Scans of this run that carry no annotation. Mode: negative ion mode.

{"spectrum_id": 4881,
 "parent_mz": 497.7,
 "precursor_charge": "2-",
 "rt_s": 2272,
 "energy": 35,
 "mass": [310.0,367.9,382.8,422.0,425.1,431.2,440.0,441.0,466.9,476.0,482.8,483.4,488.8],
 "h": [2,22,12,6,12,5,100,5,2,7,33,11,7]}

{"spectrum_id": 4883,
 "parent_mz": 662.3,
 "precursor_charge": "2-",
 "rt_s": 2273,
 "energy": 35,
 "mass": [509.6,531.6,546.6,615.7,624.7,630.8,631.6,637.7,639.4,640.2,646.5,647.1,652.7,653.5],
 "h": [12,14,30,8,34,37,16,13,100,82,40,30,56,11]}

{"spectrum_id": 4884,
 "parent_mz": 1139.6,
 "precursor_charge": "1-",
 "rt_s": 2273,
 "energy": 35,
 "mass": [913.6,976.6,977.7,993.5,1018.5,1019.6,1048.6,1049.7,1077.6,1103.5,1104.5,1121.5,1122.6],
 "h": [3,33,14,5,6,3,6,4,7,7,9,100,6]}

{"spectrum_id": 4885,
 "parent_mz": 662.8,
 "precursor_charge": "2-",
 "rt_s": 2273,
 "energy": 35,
 "mass": [509.7,524.8,532.0,546.9,616.1,625.1,631.2,632.0,638.5,640.0,640.6,647.2,653.2,654.1],
 "h": [6,8,10,21,6,32,28,8,5,100,53,61,55,5]}

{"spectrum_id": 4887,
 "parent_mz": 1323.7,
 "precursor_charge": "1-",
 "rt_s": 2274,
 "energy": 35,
 "mass": [978.6,1178.6,1250.7,1262.7,1263.6,1276.7,1277.7,1280.6,1281.7,1288.7,1289.6,1294.6,1306.7,1307.6],
 "h": [13,8,8,19,16,12,6,53,6,7,7,52,100,53]}

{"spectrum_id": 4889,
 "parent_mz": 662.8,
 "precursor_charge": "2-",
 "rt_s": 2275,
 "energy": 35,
 "mass": [509.9,524.7,531.9,546.8,625.1,631.2,632.1,638.2,640.1,641.0,646.9,647.6,652.9,653.5],
 "h": [7,5,11,13,23,22,8,9,100,9,31,16,27,30]}

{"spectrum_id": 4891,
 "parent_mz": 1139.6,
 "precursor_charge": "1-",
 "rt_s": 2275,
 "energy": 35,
 "mass": [913.6,976.5,977.6,993.5,1018.6,1019.7,1048.6,1049.8,1077.5,1095.6,1103.5,1104.6,1121.5,1122.5],
 "h": [3,32,10,5,5,3,8,3,6,2,7,9,100,5]}

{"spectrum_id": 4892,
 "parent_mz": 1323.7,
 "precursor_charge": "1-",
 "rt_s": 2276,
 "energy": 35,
 "mass": [978.6,1178.6,1250.7,1262.7,1263.7,1276.7,1280.7,1281.7,1288.7,1289.7,1294.8,1306.6,1307.6,1308.7],
 "h": [12,6,7,20,14,12,48,6,8,7,44,100,47,6]}

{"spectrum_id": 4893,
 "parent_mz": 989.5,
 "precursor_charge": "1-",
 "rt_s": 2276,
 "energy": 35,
 "mass": [728.4,839.5,856.6,909.5,910.6,927.4,928.6,936.3,945.5,952.6,953.6,954.6,971.5,972.5],
 "h": [9,6,3,3,3,16,3,2,11,3,11,8,100,19]}

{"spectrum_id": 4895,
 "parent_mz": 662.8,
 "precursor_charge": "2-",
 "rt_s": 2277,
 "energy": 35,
 "mass": [525.1,531.8,547.1,624.9,625.6,631.3,632.1,638.6,640.3,641.1,644.5,647.3,653.3,654.0],
 "h": [6,8,16,9,15,25,12,8,100,12,7,44,64,12]}

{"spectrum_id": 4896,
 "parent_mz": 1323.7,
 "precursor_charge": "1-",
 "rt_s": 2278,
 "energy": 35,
 "mass": [978.6,1178.5,1250.6,1262.7,1263.7,1276.6,1280.6,1281.8,1288.6,1289.6,1294.7,1306.6,1307.6,1308.7],
 "h": [11,8,8,18,13,11,42,7,7,6,42,100,44,6]}

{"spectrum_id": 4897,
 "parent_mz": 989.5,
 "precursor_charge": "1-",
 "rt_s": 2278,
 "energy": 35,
 "mass": [728.5,839.5,857.5,909.4,927.6,945.5,953.0,953.7,954.5,971.5,972.5],
 "h": [7,4,2,4,16,13,7,8,5,100,17]}

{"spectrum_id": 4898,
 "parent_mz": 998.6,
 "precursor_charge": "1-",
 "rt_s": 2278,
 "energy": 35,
 "mass": [751.4,852.5,863.7,865.5,881.6,882.5,883.5,961.6,962.5,967.6,968.5,976.1,979.7,980.6],
 "h": [8,10,7,10,20,54,73,8,18,7,7,37,50,100]}

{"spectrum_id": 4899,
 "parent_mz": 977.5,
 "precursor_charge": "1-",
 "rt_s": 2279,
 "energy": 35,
 "mass": [509.5,522.4,523.5,606.5,623.5,635.5,738.4,748.6,844.7,845.4,862.6,947.6,959.5,960.5],
 "h": [54,6,5,10,22,6,17,100,6,71,52,14,58,68]}

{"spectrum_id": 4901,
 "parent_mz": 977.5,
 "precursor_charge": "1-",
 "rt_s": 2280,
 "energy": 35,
 "mass": [509.4,522.4,606.5,623.5,720.4,721.5,738.6,748.5,845.4,862.5,929.6,947.5,959.4,960.5],
 "h": [41,6,11,22,9,3,11,100,65,58,4,15,57,56]}

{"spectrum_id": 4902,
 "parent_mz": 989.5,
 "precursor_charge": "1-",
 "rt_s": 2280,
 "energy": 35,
 "mass": [584.3,728.5,839.5,909.4,927.5,928.4,936.5,945.4,952.7,953.6,954.4,957.9,971.4,972.6],
 "h": [3,12,5,6,25,3,3,14,5,6,11,3,100,20]}

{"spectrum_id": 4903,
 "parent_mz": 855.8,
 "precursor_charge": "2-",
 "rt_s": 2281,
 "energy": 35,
 "mass": [552.9,610.4,693.0,693.9,702.0,707.9,708.5,714.9,717.1,757.1,765.9,798.2,807.1,837.7],
 "h": [28,58,48,69,68,70,42,29,100,76,81,48,82,30]}

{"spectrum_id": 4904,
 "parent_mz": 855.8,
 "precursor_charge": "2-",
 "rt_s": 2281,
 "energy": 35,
 "mass": [553.0,610.6,693.1,694.1,701.9,708.6,715.2,716.9,717.5,757.1,765.9,766.5,798.3,807.1],
 "h": [33,34,48,72,33,37,36,66,54,49,74,41,44,100]}

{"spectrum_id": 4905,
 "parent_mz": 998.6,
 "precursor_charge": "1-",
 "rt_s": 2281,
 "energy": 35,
 "mass": [751.6,864.6,865.5,881.4,882.6,883.5,885.5,907.9,950.2,954.4,966.8,976.3,979.4,980.5],
 "h": [14,14,11,35,86,41,12,20,24,12,13,100,47,92]}

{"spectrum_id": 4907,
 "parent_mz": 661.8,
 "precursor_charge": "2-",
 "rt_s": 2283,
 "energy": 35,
 "mass": [531.6,538.0,546.6,624.7,630.8,631.5,638.1,639.7,640.7,643.8,644.5,646.5,647.2,653.0],
 "h": [3,4,7,6,14,7,7,37,5,3,4,7,9,100]}

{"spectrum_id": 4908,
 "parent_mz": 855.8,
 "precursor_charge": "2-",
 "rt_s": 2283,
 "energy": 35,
 "mass": [552.9,693.0,694.0,698.9,702.0,708.1,714.9,717.0,757.1,766.0,798.2,807.0,1290.6,1308.6],
 "h": [31,40,76,25,56,62,26,96,52,100,54,90,24,21]}

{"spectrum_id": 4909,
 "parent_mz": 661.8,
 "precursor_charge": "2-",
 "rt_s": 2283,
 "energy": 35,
 "mass": [538.2,547.0,624.9,631.2,632.0,638.3,640.1,644.3,647.1,653.2,654.0],
 "h": [3,3,3,11,3,4,18,5,8,100,9]}

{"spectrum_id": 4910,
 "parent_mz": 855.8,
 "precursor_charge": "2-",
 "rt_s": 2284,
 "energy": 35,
 "mass": [553.1,610.6,693.1,694.1,699.2,702.1,708.3,715.1,717.1,757.1,766.1,798.3,806.9,807.6],
 "h": [33,34,36,65,24,40,78,23,100,53,75,30,54,37]}

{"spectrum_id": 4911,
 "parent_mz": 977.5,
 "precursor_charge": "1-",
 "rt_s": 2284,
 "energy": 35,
 "mass": [509.4,522.4,606.5,623.5,720.5,738.4,748.5,845.5,862.1,862.7,929.6,947.6,959.5,960.5],
 "h": [58,4,13,27,8,13,100,71,6,60,6,24,66,67]}

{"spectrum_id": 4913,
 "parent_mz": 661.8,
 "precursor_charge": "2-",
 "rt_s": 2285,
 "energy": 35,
 "mass": [531.5,537.9,546.6,624.5,625.2,631.0,637.9,639.6,640.6,644.0,646.7,652.9,653.5,880.6],
 "h": [3,9,6,3,3,29,8,33,3,13,13,100,5,5]}

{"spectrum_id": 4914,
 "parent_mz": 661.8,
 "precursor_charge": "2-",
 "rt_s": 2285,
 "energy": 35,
 "mass": [537.8,546.6,624.7,631.2,638.1,639.7,640.6,644.2,646.8,653.1],
 "h": [4,2,2,16,5,15,3,7,7,100]}

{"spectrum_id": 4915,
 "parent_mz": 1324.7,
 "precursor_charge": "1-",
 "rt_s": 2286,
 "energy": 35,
 "mass": [977.5,1133.6,1261.7,1262.7,1275.6,1276.7,1279.7,1280.6,1288.6,1293.7,1294.8,1305.7,1306.6,1307.6],
 "h": [9,5,13,11,5,7,30,12,7,24,12,58,100,13]}

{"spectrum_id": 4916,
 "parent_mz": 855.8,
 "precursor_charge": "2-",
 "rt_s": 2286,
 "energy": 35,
 "mass": [552.9,610.4,687.0,693.0,694.0,699.0,702.1,708.1,717.0,757.1,765.9,798.2,806.9,807.6],
 "h": [36,43,22,55,74,27,49,64,100,36,69,62,59,24]}

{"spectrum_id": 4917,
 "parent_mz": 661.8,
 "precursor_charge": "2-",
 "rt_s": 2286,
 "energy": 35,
 "mass": [538.1,631.3,632.0,638.6,640.1,644.2,645.0,647.1,653.3],
 "h": [2,8,3,3,6,4,2,2,100]}

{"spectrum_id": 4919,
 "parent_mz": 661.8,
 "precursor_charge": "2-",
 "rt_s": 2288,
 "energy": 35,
 "mass": [537.8,546.6,624.8,630.8,631.5,637.9,639.7,644.0,646.7,653.0,880.5],
 "h": [8,3,2,20,5,8,17,11,6,100,4]}

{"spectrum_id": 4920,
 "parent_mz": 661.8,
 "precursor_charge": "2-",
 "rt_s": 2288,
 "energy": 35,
 "mass": [537.9,538.5,546.6,631.2,638.2,639.7,644.2,646.7,653.1],
 "h": [3,2,2,14,5,9,9,3,100]}

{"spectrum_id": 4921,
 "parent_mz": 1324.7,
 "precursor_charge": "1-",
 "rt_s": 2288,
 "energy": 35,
 "mass": [977.5,978.6,1261.6,1262.7,1263.6,1276.7,1279.7,1280.7,1288.6,1293.8,1294.8,1305.9,1306.6,1307.7],
 "h": [5,3,4,9,3,6,10,12,5,10,6,31,100,8]}

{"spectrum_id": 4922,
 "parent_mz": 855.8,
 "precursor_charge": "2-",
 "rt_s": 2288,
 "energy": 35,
 "mass": [553.0,610.6,693.1,694.0,701.9,702.6,708.1,715.0,717.1,757.2,766.0,798.3,799.1,807.1],
 "h": [32,31,30,61,15,20,51,15,100,42,66,40,17,88]}

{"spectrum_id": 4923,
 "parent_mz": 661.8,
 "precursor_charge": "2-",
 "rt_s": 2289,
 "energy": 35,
 "mass": [538.1,631.3,632.0,638.3,640.2,644.3,647.3,653.2],
 "h": [3,7,2,3,4,4,2,100]}

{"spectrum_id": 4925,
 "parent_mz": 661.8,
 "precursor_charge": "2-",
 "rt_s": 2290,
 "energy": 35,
 "mass": [537.9,546.7,631.0,637.9,638.5,639.7,644.0,646.4,647.1,652.9,880.5],
 "h": [6,2,23,7,3,14,13,2,5,100,3]}

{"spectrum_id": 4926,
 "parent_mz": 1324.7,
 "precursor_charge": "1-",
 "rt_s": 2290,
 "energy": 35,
 "mass": [977.5,1133.6,1261.7,1262.8,1276.7,1279.6,1280.7,1287.6,1288.5,1293.7,1294.8,1305.7,1306.6,1307.7],
 "h": [4,3,2,11,3,9,8,3,5,10,5,26,100,8]}

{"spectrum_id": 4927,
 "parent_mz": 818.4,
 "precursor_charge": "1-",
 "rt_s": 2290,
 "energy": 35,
 "mass": [653.5,683.4,701.4,713.5,731.6,758.5,770.6,788.5,800.5],
 "h": [4,5,3,4,8,12,7,100,22]}

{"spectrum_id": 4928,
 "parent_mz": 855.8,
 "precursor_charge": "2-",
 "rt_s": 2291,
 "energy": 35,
 "mass": [553.1,610.4,693.1,694.1,699.1,702.1,708.1,715.0,717.2,757.2,766.1,798.3,799.0,807.1],
 "h": [34,19,29,81,25,40,68,20,100,57,96,38,19,87]}

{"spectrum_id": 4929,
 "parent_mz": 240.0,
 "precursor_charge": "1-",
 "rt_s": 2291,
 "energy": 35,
 "mass": [160.0],
 "h": [100]}

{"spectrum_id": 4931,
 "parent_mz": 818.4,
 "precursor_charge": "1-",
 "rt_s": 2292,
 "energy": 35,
 "mass": [653.4,683.5,701.5,713.5,731.6,758.6,770.5,788.4,800.5],
 "h": [5,6,4,3,9,14,8,100,20]}

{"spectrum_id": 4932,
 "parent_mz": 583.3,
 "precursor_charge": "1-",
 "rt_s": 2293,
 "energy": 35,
 "mass": [256.1,262.3,306.2,324.3,326.3,408.4,434.3,437.3,452.3,455.4,547.5,548.4,565.4,566.5],
 "h": [3,2,11,5,100,5,3,73,66,7,2,3,51,33]}

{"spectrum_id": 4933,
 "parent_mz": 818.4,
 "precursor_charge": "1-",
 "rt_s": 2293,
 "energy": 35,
 "mass": [653.5,683.4,701.5,713.5,731.4,732.5,758.5,759.6,770.5,771.5,788.5,789.5,800.5,801.4],
 "h": [5,6,3,4,11,4,12,6,7,3,100,37,22,7]}

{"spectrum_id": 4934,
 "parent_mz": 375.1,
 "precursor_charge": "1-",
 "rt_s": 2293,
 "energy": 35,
 "mass": [255.1],
 "h": [100]}

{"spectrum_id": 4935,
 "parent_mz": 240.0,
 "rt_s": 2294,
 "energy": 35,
 "mass": [160.0],
 "h": [100]}

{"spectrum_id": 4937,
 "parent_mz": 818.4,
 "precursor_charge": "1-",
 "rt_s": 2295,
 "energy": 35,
 "mass": [653.4,683.4,701.6,713.5,731.4,758.5,770.5,788.5,800.5],
 "h": [4,6,3,4,8,12,8,100,22]}

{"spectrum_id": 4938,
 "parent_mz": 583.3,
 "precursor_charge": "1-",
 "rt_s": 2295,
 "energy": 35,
 "mass": [256.1,262.4,282.3,306.2,324.2,326.2,408.3,434.3,437.3,452.3,455.4,548.4,565.3,566.5],
 "h": [4,3,3,13,6,100,4,3,83,80,11,4,67,38]}

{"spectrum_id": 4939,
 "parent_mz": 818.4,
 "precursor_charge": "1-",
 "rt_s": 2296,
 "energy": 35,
 "mass": [653.4,683.4,701.5,713.4,731.5,732.5,758.5,759.5,770.5,771.5,788.5,789.5,800.4,801.4],
 "h": [4,6,3,3,10,3,11,4,8,4,100,41,21,9]}

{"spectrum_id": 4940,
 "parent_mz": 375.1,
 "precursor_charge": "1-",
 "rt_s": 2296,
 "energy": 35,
 "mass": [255.1],
 "h": [100]}

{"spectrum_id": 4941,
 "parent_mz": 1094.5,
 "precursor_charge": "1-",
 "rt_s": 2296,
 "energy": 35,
 "mass": [961.6,1058.5,1059.5,1076.5,1077.5],
 "h": [4,29,9,100,9]}

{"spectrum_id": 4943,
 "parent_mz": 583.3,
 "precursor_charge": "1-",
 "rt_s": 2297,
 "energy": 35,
 "mass": [256.2,262.1,306.3,324.3,326.3,370.3,408.4,434.4,435.4,437.3,452.3,455.4,565.3,566.3],
 "h": [5,3,12,9,100,5,3,4,3,96,90,13,74,39]}

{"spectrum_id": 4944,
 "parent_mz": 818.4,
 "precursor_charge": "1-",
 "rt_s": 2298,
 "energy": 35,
 "mass": [653.4,683.4,684.5,713.4,731.5,732.5,758.5,759.5,770.4,771.5,788.5,789.5,800.5,801.6],
 "h": [5,7,3,4,8,3,10,5,6,3,100,39,21,9]}

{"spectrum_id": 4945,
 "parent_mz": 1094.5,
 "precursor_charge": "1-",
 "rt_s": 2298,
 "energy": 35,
 "mass": [961.5,1058.5,1059.6,1076.5,1077.5],
 "h": [5,25,7,100,6]}

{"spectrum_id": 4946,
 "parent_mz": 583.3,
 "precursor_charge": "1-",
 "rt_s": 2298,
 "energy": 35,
 "mass": [306.2,324.3,326.3,327.3,437.3,438.4,452.3,453.3,455.3,547.5,548.5,565.4,566.4,567.4],
 "h": [10,5,100,15,77,19,64,15,9,4,4,58,48,7]}

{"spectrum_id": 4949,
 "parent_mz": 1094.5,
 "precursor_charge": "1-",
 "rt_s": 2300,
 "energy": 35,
 "mass": [961.5,962.6,1040.6,1058.5,1059.5,1076.6,1077.6],
 "h": [3,3,2,20,9,100,7]}

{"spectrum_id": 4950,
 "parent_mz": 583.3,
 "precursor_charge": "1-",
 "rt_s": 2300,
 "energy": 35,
 "mass": [306.2,324.2,326.2,327.2,434.4,435.4,437.3,438.4,452.3,453.3,455.3,565.4,566.4,567.5],
 "h": [12,7,100,15,4,4,75,18,71,17,14,65,49,9]}

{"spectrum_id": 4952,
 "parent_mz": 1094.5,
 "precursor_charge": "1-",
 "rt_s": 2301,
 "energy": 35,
 "mass": [944.5,961.5,962.7,1041.5,1058.6,1059.6,1060.5,1076.6,1077.6,1078.6],
 "h": [2,4,4,3,22,21,5,100,66,5]}

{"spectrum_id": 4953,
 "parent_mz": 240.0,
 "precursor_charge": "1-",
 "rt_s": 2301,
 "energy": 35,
 "mass": [160.0],
 "h": [100]}

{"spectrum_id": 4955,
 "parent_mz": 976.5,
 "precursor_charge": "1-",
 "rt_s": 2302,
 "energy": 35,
 "mass": [778.7,847.5,928.5,945.9,946.6,958.6],
 "h": [4,6,10,7,100,41]}

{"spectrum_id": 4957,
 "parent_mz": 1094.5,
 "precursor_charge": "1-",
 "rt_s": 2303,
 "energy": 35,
 "mass": [944.2,961.6,962.5,963.6,1041.5,1058.6,1059.5,1060.5,1076.5,1077.6,1078.6],
 "h": [3,4,9,3,3,19,27,9,74,100,5]}

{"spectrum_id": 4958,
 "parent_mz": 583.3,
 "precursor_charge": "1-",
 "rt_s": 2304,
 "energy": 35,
 "mass": [306.2,324.3,326.2,327.3,408.4,437.3,438.4,452.3,453.3,455.3,548.4,565.4,566.4,567.5],
 "h": [13,6,100,17,4,81,18,73,15,10,5,67,53,9]}

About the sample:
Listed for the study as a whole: food metagenome, blank sample
Instrument: LTQ-FT (Thermo Fisher Scientific)
Sample: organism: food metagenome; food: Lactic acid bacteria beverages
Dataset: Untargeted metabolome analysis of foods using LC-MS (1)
